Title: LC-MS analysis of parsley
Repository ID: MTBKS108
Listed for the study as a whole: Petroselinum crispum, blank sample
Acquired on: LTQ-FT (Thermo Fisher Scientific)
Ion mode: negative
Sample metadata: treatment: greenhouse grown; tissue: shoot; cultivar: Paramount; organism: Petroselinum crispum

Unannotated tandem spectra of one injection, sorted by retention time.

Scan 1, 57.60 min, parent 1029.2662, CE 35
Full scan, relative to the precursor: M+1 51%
306.940 10
412.198 12
511.284 18
546.222 13
754.217 29
764.885 13
854.754 19
856.554 12
883.536 32
912.525 29
943.548 36
968.667 63
970.267 17
985.584 130
986.229 999
1008.476 49
1009.682 21
1012.594 34
1014.464 57

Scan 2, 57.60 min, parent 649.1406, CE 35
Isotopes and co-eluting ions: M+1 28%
313.264 17
417.346 30
516.256 20
517.456 19
527.352 25
534.795 31
545.137 34
546.280 79
547.170 86
563.188 67
564.334 44
575.344 19
589.274 45
602.514 25
603.222 18
605.195 999
607.095 59
611.341 31
613.145 22
616.520 17
629.397 18
631.105 170

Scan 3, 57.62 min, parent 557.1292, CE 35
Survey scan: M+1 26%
349.195 14
471.250 29
513.108 999
514.027 11

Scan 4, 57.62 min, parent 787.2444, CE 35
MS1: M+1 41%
269.141 83
473.262 18
517.196 15
587.198 999
588.110 12
605.150 83
727.302 12
745.228 11

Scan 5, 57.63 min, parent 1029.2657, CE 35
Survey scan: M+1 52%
704.540 16
707.304 23
723.650 10
810.236 43
880.403 22
897.594 10
910.871 14
912.663 12
944.829 18
952.300 10
971.322 18
985.470 90
986.147 999
1012.185 49

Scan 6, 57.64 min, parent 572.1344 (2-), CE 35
187.064 22
269.183 32
307.218 36
427.206 85
471.154 592
472.223 74
473.144 33
495.292 65
524.983 20
527.147 36
539.046 273
540.021 30
551.343 63
587.235 153
588.253 25
605.155 999
606.242 129
629.222 108
631.240 51
673.055 247
674.228 28
981.038 45

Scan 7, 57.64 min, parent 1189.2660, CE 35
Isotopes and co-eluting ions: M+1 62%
471.171 15
539.178 17
673.345 12
1103.399 13
1145.094 999
1170.988 16

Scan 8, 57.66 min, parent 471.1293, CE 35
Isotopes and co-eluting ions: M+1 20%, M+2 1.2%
144.951 66
162.986 645
289.089 23
307.162 999
325.119 531
427.256 314
453.291 13

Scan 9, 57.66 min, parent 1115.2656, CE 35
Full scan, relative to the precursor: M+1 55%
445.177 25
475.345 60
545.368 40
681.445 17
722.091 99
863.206 30
909.388 26
970.933 19
1027.135 999
1029.186 36
1037.457 44
1055.141 64
1071.018 345
1071.744 177
1083.344 44
1084.478 150
1096.737 51

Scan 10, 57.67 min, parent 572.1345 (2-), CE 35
269.142 34
307.060 47
427.195 86
428.151 28
453.353 33
471.148 560
472.135 72
473.157 36
495.199 70
513.192 32
527.066 28
539.025 205
551.410 66
587.157 123
605.148 999
606.292 117
629.200 129
630.237 26
631.149 50
673.097 234
674.118 29
981.338 35

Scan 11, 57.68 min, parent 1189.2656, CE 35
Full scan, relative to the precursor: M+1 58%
647.420 18
670.814 12
1126.992 16
1145.146 999
1153.385 12

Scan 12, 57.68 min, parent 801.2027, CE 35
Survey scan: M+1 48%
285.077 37
365.233 12
471.302 12
483.226 29
665.185 194
771.121 686
783.200 999
